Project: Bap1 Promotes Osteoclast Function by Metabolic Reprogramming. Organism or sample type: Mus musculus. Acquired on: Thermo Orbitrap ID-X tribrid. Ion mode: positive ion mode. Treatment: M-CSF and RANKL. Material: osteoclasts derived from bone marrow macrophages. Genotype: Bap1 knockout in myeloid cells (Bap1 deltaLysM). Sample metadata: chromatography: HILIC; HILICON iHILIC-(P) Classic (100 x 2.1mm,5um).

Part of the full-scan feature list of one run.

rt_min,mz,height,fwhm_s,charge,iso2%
10.28,203.184,6.8e3,38,-,-
10.28,502.789,5.9e3,10,-,-
10.28,97.040,5.5e3,61,-,-
10.28,278.862,5.0e3,10,-,-
10.28,660.744,4.0e3,12,-,-
10.28,122.060,3.9e3,90,-,-
10.28,487.213,3.8e3,8,-,-
10.28,333.334,3.2e3,13,-,-
10.28,655.788,3.1e3,12,-,-
10.28,365.228,3.1e3,15,-,-
10.28,311.185,2.2e3,12,-,-
10.31,325.161,4.6e4,13,1,-
10.31,438.853,3.3e4,15,-,-
10.31,284.870,3.1e4,13,-,-
10.31,274.959,1.3e4,12,-,-
10.31,636.799,1.1e4,15,-,-
10.31,279.915,6.5e3,12,-,-
10.31,609.860,4.8e3,10,-,-
10.31,300.844,4.0e3,12,-,-
10.31,156.102,3.8e3,38,-,-
10.31,303.902,3.8e3,8,-,-
10.34,146.980,1.6e5,10,-,-
10.34,102.128,7.0e4,6,-,-
10.34,614.816,1.7e4,15,-,-
10.34,482.816,1.0e4,13,-,-
10.34,721.507,5.9e3,48,-,-
10.34,161.107,3.6e3,59,-,-
10.34,175.098,3.4e3,17,-,-
10.34,291.272,3.0e3,19,-,-
10.34,181.097,2.8e3,13,-,-
10.34,474.268,2.5e3,27,-,-
10.37,147.113,6.7e4,6,-,-
10.37,124.040,3.5e3,17,-,-
10.37,172.097,2.4e3,10,-,-
10.40,408.994,3.7e3,12,-,-
10.44,84.081,4.1e4,8,-,-
10.44,444.380,9.6e3,73,-,-
10.44,584.959,4.5e3,12,-,-
10.47,146.980,1.5e5,15,-,-
10.47,130.086,8.8e4,13,1,-
10.47,521.023,1.1e4,15,-,-
10.47,244.140,1.1e4,15,-,-
10.47,367.041,9.2e3,13,-,-
10.47,191.077,7.2e3,13,-,-
10.47,543.005,7.0e3,12,-,-
10.47,323.077,6.1e3,10,-,-
10.47,121.076,5.9e3,161,-,-
10.47,544.969,5.8e3,10,-,-
10.47,405.026,5.0e3,10,-,-
10.47,696.987,4.5e3,13,-,-
10.47,167.118,3.1e3,17,-,-
10.47,240.968,2.4e3,11,-,-
10.47,168.113,2.3e3,21,-,-
10.50,345.059,1.6e4,13,-,-
10.50,499.041,1.3e4,12,-,-
10.50,400.658,4.1e3,29,-,-
10.50,109.065,3.3e3,15,-,-
10.50,271.152,2.6e3,15,-,-
10.53,132.077,5.7e4,6,-,-
10.53,140.071,3.8e3,54,-,-
10.53,596.851,3.0e3,56,-,-
10.53,159.092,2.9e3,17,-,-
10.53,208.133,2.3e3,15,-,-
10.56,136.062,5.8e4,36,1,-
10.56,268.104,3.5e4,11,-,-
10.56,258.110,2.2e4,10,-,-
10.56,148.060,1.3e4,10,-,-
10.56,114.055,7.7e3,13,-,-
10.56,199.181,6.3e3,130,-,-
10.56,269.211,4.6e3,111,-,-
10.56,111.080,4.6e3,21,-,-
10.56,127.061,4.2e3,44,-,-
10.56,258.978,3.6e3,35,-,-
10.56,313.176,3.5e3,19,-,-
10.56,228.159,2.7e3,31,-,-
10.56,552.857,2.5e3,38,-,-
10.56,121.040,2.4e3,27,-,-
10.56,134.096,2.2e3,19,-,-
10.56,158.118,2.1e3,11,-,-
10.60,147.076,1.1e4,12,-,-
10.60,130.050,1.1e4,10,-,-
10.60,126.022,1.1e4,8,-,-
10.60,162.112,7.9e3,17,-,-
10.60,137.046,4.0e3,104,-,-
10.60,138.103,3.7e3,81,-,-
10.60,147.092,2.6e3,10,-,-
10.63,104.107,5.0e4,10,-,-
10.63,184.073,6.2e3,11,-,-
10.63,270.148,5.3e3,48,-,-
10.63,105.954,3.6e3,19,-,-
10.63,377.948,3.6e3,40,-,-
10.63,135.055,2.1e3,15,-,-
10.66,191.104,9.1e3,184,-,-
10.66,142.035,3.7e3,88,-,-
10.66,103.087,3.6e3,19,-,-
10.66,324.909,2.9e3,33,-,-
10.66,160.097,2.4e3,15,-,-
10.69,173.478,1.5e4,34,-,-
10.69,111.080,5.7e3,13,-,-
10.69,252.940,5.6e3,75,-,-
